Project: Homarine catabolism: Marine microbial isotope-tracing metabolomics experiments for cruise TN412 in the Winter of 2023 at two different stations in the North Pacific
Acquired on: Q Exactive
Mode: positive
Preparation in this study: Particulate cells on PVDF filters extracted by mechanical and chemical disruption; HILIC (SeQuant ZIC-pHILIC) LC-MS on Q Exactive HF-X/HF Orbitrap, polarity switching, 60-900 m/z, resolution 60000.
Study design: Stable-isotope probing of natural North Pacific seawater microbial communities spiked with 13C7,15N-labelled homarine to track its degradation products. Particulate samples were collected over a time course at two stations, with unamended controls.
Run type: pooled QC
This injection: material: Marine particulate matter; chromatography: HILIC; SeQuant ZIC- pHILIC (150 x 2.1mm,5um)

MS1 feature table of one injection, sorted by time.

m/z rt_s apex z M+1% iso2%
214.971 1391 4.7e4 - - -
74.061 1392 2.5e5 - - -
156.983 1392 5.1e4 - - -
241.019 1392 3.6e4 - - -
240.022 1392 3.4e4 - - -
233.981 1392 3.1e4 - - -
60.045 1393 2.9e5 - - -
173.993 1393 1.1e5 1 14 -
239.022 1393 7.4e4 - - -
192.954 1393 3.3e4 - - -
142.052 1394 1.8e5 1 10 -
231.983 1394 1.2e5 - - -
237.987 1394 9.6e4 - - -
199.042 1394 8.0e4 - - -
137.984 1394 5.3e4 - - -
116.002 1395 2.6e5 - - -
225.021 1395 1.1e5 - - -
171.960 1395 7.6e4 - - -
182.024 1395 7.6e4 - - -
269.011 1395 5.1e4 - - -
227.018 1395 3.5e4 - - -
168.946 1396 5.3e4 - - -
88.024 1396 3.1e4 - - -
155.982 1397 3.6e5 - - -
197.009 1397 1.9e5 - - -
99.532 1397 8.4e4 - - -
181.031 1398 2.6e5 - - -
158.015 1398 1.9e5 - - -
183.029 1398 7.5e4 - - -
313.001 1398 7.3e4 - - -
160.013 1398 4.9e4 - - -
159.016 1398 4.4e4 - - -
216.006 1398 4.0e4 - - -
247.961 1398 3.3e4 - - -
102.022 1399 2.2e5 - - -
157.980 1399 5.9e4 - - -
176.026 1399 4.0e4 - - -
191.957 1399 3.3e4 - - -
125.045 1400 4.2e4 - - -
128.954 1401 3.5e5 - - -
166.046 1401 2.6e5 1 15 18
190.957 1401 1.1e5 - - -
206.934 1401 5.7e4 - - -
208.967 1401 3.7e4 - - -
94.546 1402 4.3e4 - - -
234.918 1402 3.6e4 - - -
74.061 1403 2.9e5 - - -
98.072 1403 2.7e5 - - -
232.984 1403 3.4e4 - - -
113.116 1404 2.4e5 - - -
226.022 1404 3.2e4 - - -
101.028 1405 3.6e4 - - -
60.065 1405 3.1e4 - - -
137.984 1406 5.7e4 - - -
142.004 1407 3.8e4 - - -
100.076 1411 1.5e5 - - -
143.040 1412 9.0e4 - - -
142.004 1412 4.1e4 - - -
284.988 1412 3.9e4 - - -
119.082 1414 8.9e4 - - -
87.092 1414 8.5e4 - - -
88.024 1414 3.4e4 - - -
203.007 1414 3.1e4 - - -
103.087 1415 1.7e5 - - -
101.071 1415 1.7e5 - - -
94.046 1416 3.3e5 - - -
98.072 1416 2.5e5 - - -
142.004 1416 4.3e4 - - -
79.019 1420 4.3e4 - - -
95.086 1422 2.3e5 - - -
140.004 1422 8.3e4 - - -
143.030 1424 1.3e5 - - -
151.035 1427 3.6e4 - - -
96.958 1428 1.7e5 - - -
159.008 1428 5.3e4 - - -
88.076 1430 2.6e5 - - -
137.984 1430 6.0e4 - - -
142.004 1430 5.2e4 - - -
167.107 1430 3.2e4 - - -
140.997 1431 1.1e5 - - -
88.024 1431 5.5e4 - - -
99.971 1431 4.5e4 - - -
84.056 1433 2.1e5 - - -
102.092 1433 1.5e5 - - -
130.933 1434 1.8e5 - - -
120.024 1434 8.4e4 - - -
104.908 1434 5.3e4 - - -
125.020 1434 5.2e4 - - -
114.956 1436 1.5e5 - - -
100.076 1436 1.6e5 - - -
116.989 1436 4.5e4 - - -
116.953 1436 3.1e4 - - -
118.035 1438 2.8e5 - - -
132.966 1438 2.3e5 - - -
101.028 1438 4.6e4 - - -
134.999 1439 6.8e4 - - -
83.015 1440 1.7e5 - - -
127.076 1440 3.2e4 - - -
101.060 1441 4.0e4 - - -
132.966 1442 1.9e5 - - -
88.024 1442 7.0e4 - - -
116.082 1442 3.7e4 - - -
119.040 1444 7.0e4 - - -
217.089 1445 1.6e5 - - -
128.118 1445 5.5e4 - - -
125.020 1445 5.1e4 - - -
112.051 1445 4.3e4 - - -
119.036 1445 4.3e4 - - -
179.997 1445 3.5e4 - - -
133.967 1445 3.3e4 - - -
140.004 1446 7.3e4 - - -
172.959 1446 5.7e4 - - -
127.087 1446 4.3e4 - - -
102.067 1446 3.3e4 - - -
101.026 1447 2.3e5 - - -
84.012 1447 2.1e5 - - -
230.949 1447 3.3e4 - - -
103.087 1448 3.5e5 - - -
88.024 1448 6.4e4 - - -
134.964 1448 4.1e4 - - -
151.098 1448 3.7e4 - - -
102.013 1448 3.2e4 - - -
278.910 1449 3.4e4 - - -
170.925 1450 6.0e4 - - -
83.018 1450 3.7e4 - - -
322.900 1450 3.1e4 - - -
120.033 1450 4.9e4 - - -
154.948 1451 1.5e5 - - -
101.985 1451 6.1e4 - - -
302.925 1451 4.2e4 - - -
116.002 1452 3.0e5 - - -
119.069 1452 1.6e5 - - -
101.035 1452 4.2e4 - - -
194.940 1453 3.4e4 - - -
96.958 1454 2.5e5 - - -
98.991 1454 4.8e4 - - -
196.974 1454 4.6e4 - - -
171.102 1454 3.7e4 - - -
127.075 1454 3.4e4 - - -
99.532 1455 1.2e5 - - -
178.963 1455 6.7e4 - - -
218.955 1455 3.9e4 - - -
117.091 1455 3.1e4 - - -
79.022 1456 3.1e4 - - -
182.078 1456 3.1e4 - - -
102.022 1457 2.9e5 - - -
118.035 1457 2.8e5 - - -
140.997 1457 9.3e4 - - -
111.092 1457 7.2e4 - - -
111.081 1457 3.8e4 - - -
220.920 1458 2.2e5 - - -
222.953 1459 6.2e4 - - -
213.077 1459 3.2e4 - - -
236.113 1460 1.2e5 - - -
140.004 1460 3.9e4 - - -
262.910 1460 3.1e4 - - -
260.912 1461 1.6e5 - - -
244.935 1461 1.2e5 1 28 26
236.898 1461 6.7e4 - - -
98.995 1461 5.6e4 - - -
170.027 1461 5.5e4 - - -
222.917 1461 4.1e4 - - -
302.869 1461 4.0e4 - - -
368.897 1461 3.4e4 - - -
462.147 1461 3.1e4 - - -
99.045 1461 3.0e4 - - -
101.071 1462 3.1e5 1 5 -
304.902 1462 3.7e4 - - -
288.924 1462 3.5e4 - - -
163.075 1462 3.3e4 - - -
98.072 1462 2.8e5 1 8 -
284.927 1462 1.2e5 - - -
89.072 1462 5.6e4 - - -
368.841 1462 3.4e4 - - -
160.023 1463 1.0e5 - - -
69.045 1463 5.9e4 - - -
76.076 1463 3.5e4 - - -
88.024 1464 7.4e4 - - -
392.855 1464 5.3e4 - - -
300.905 1464 4.9e4 - - -
129.128 1464 4.6e4 - - -
96.045 1464 4.5e4 - - -
100.087 1464 4.1e4 - - -
285.928 1464 4.0e4 - - -
376.878 1464 3.3e4 - - -
99.092 1464 3.2e4 - - -
232.120 1465 3.5e5 - - -
326.884 1465 8.2e4 - - -
416.871 1465 6.8e4 - - -
350.899 1465 6.5e4 1 34 38
120.024 1465 5.4e4 - - -
463.830 1465 3.7e4 - - -
286.925 1465 3.5e4 - - -
421.844 1465 3.1e4 - - -
458.828 1466 5.0e4 - - -
494.822 1466 4.1e4 - - -
482.843 1466 3.7e4 - - -
548.814 1466 3.6e4 - - -
226.053 1467 5.8e4 - - -
100.040 1467 4.5e4 - - -
388.858 1467 4.4e4 - - -
516.817 1467 3.5e4 - - -
514.818 1467 3.5e4 - - -
564.792 1467 3.2e4 - - -
125.096 1467 3.1e4 - - -
153.091 1467 3.1e4 - - -
572.805 1467 3.0e4 - - -
124.044 1468 1.3e5 - - -
91.543 1468 9.0e4 - - -
441.841 1468 4.4e4 - - -
391.866 1468 4.4e4 - - -
547.803 1468 3.6e4 - - -
505.819 1468 3.6e4 - - -
210.058 1469 1.3e5 - - -
424.851 1469 6.1e4 - - -
179.093 1469 6.0e4 - - -
399.855 1469 5.9e4 - - -
123.056 1469 4.4e4 - - -
379.858 1469 3.9e4 - - -
614.797 1469 3.4e4 - - -
149.117 1469 3.3e4 - - -
213.279 1469 3.1e4 - - -
98.991 1470 7.9e4 - - -
142.004 1470 6.7e4 - - -
485.825 1470 5.5e4 - - -
127.076 1470 4.4e4 - - -
115.051 1470 3.9e4 - - -
116.107 1470 3.7e4 - - -
86.080 1470 3.6e4 - - -
228.069 1471 2.0e5 - - -
83.536 1471 7.3e4 - - -
140.017 1471 5.6e4 - - -
124.051 1471 3.6e4 - - -
94.547 1471 3.5e4 - - -
137.984 1472 1.5e5 - - -
603.815 1472 5.7e4 - - -
636.781 1472 5.1e4 - - -
100.051 1472 4.7e4 - - -
488.832 1472 4.1e4 - - -
123.117 1472 3.7e4 - - -
79.019 1473 9.5e4 - - -
114.067 1473 8.4e4 - - -
115.076 1473 5.1e4 - - -
129.066 1473 4.8e4 - - -
84.045 1473 4.6e4 - - -
159.030 1474 1.7e5 - - -
122.970 1474 1.3e5 - - -
96.053 1474 8.4e4 - - -
215.164 1474 8.4e4 - - -
124.097 1474 7.0e4 - - -
139.112 1474 5.3e4 - - -
166.975 1474 4.6e4 - - -
229.072 1474 4.6e4 - - -
141.091 1474 3.9e4 - - -
144.077 1474 3.5e4 - - -
136.950 1474 2.9e5 - - -
80.980 1474 1.3e5 - - -
138.066 1474 7.9e4 - - -
199.169 1474 7.5e4 - - -
72.045 1474 7.2e4 - - -
127.048 1474 7.2e4 - - -
159.065 1474 6.2e4 - - -
115.095 1474 6.2e4 - - -
117.103 1474 6.0e4 - - -
110.072 1475 1.1e5 - - -
530.816 1475 1.1e5 - - -
130.061 1475 6.8e4 - - -
109.102 1475 6.1e4 - - -
152.128 1475 6.0e4 - - -
113.060 1475 3.9e4 - - -
118.087 1476 2.0e5 - - -
102.092 1476 1.8e5 - - -
111.056 1476 1.1e5 - - -
791.793 1476 5.3e4 - - -
140.082 1477 2.1e5 - - -
121.973 1477 1.4e5 - - -
122.071 1477 1.4e5 - - -
352.876 1477 1.3e5 - - -
203.956 1477 1.1e5 - - -
116.071 1477 8.0e4 - - -
140.971 1477 6.3e4 - - -
90.526 1478 1.9e5 - - -
294.906 1478 1.8e5 - - -
86.084 1478 9.9e4 - - -
70.066 1478 9.3e4 - - -
126.066 1478 7.6e4 - - -
107.071 1478 5.9e4 - - -
71.030 1478 4.5e4 - - -
94.046 1479 3.0e5 - - -
382.868 1479 1.3e5 - - -
93.022 1480 2.0e5 - - -
228.934 1480 1.8e5 - - -
233.112 1480 1.6e5 - - -
374.858 1481 3.5e5 - - -
334.865 1481 1.9e5 - - -
129.334 1481 1.5e5 - - -
480.822 1481 1.3e5 - - -
95.019 1481 6.6e4 - - -
188.942 1482 2.7e5 - - -
227.937 1482 2.0e5 - - -
570.808 1482 1.8e5 - - -
242.914 1482 1.3e5 - - -
219.047 1482 1.2e5 - - -
123.939 1482 9.6e4 - - -
126.103 1483 2.4e5 - - -
252.916 1483 2.2e5 - - -
87.056 1483 2.0e5 - - -
444.856 1483 1.7e5 - - -
332.901 1483 1.6e5 - - -
111.092 1485 1.2e5 - - -
234.077 1485 2.9e5 - - -
124.087 1485 1.9e5 - - -
495.883 1485 1.7e5 - - -
97.077 1487 1.5e5 - - -
117.066 1487 1.2e5 - - -
61.049 1487 1.1e5 - - -
129.031 1487 2.7e5 - - -
440.830 1487 1.7e5 - - -
708.313 1487 1.6e5 - - -
426.869 1487 1.3e5 - - -
129.334 1488 2.5e5 - - -
76.040 1488 2.4e5 - - -
87.092 1488 2.2e5 - - -
84.056 1489 2.9e5 - - -
104.009 1489 1.4e5 - - -
238.068 1489 1.4e5 - - -
540.349 1490 2.1e5 - - -
77.039 1490 2.1e5 - - -
212.033 1490 2.0e5 - - -
664.849 1491 3.4e5 - - -
404.887 1491 3.2e5 - - -
813.776 1491 3.2e5 - - -
580.367 1491 2.7e5 2 91 -
823.796 1491 2.7e5 - - -
740.784 1491 2.6e5 - - -
382.905 1491 2.6e5 - - -
371.883 1491 2.5e5 - - -
538.377 1491 2.1e5 - - -
885.296 1491 2.1e5 - - -
253.932 1491 1.9e5 - - -
113.116 1491 1.9e5 - - -
824.766 1491 1.9e5 - - -
593.331 1491 1.1e5 - - -
781.304 1492 3.3e5 - - -
128.574 1492 2.9e5 - - -
487.843 1492 2.4e5 - - -
509.850 1492 2.4e5 - - -
531.833 1492 2.0e5 - - -
509.349 1492 1.9e5 - - -
729.793 1493 3.0e5 - - -
550.870 1493 2.9e5 - - -
466.887 1493 2.4e5 - - -
696.853 1493 2.3e5 - - -
718.835 1493 2.1e5 - - -
157.084 1493 1.8e5 - - -
865.286 1493 1.4e5 - - -
655.332 1494 2.9e5 - - -
571.349 1494 2.5e5 - - -
572.851 1494 2.3e5 - - -
637.797 1494 2.1e5 - - -
106.972 1494 1.4e5 - - -
832.314 1495 3.0e5 - - -
529.358 1495 2.9e5 - - -
258.054 1495 2.8e5 - - -
677.815 1495 2.7e5 - - -
779.834 1495 2.6e5 - - -
895.785 1495 2.4e5 - - -
582.339 1495 2.0e5 - - -
835.757 1495 2.0e5 - - -
82.027 1495 1.8e5 - - -
678.783 1495 1.8e5 - - -
239.162 1495 1.7e5 - - -
185.115 1495 1.4e5 - - -
790.323 1495 3.5e5 - - -
583.811 1495 3.4e5 - - -
748.331 1495 3.2e5 - - -
885.797 1495 2.8e5 - - -
593.832 1495 2.5e5 - - -
874.305 1495 2.0e5 - - -
359.922 1495 1.6e5 - - -
123.985 1495 1.4e5 - - -
759.823 1497 3.4e5 - - -
615.814 1497 2.6e5 - - -
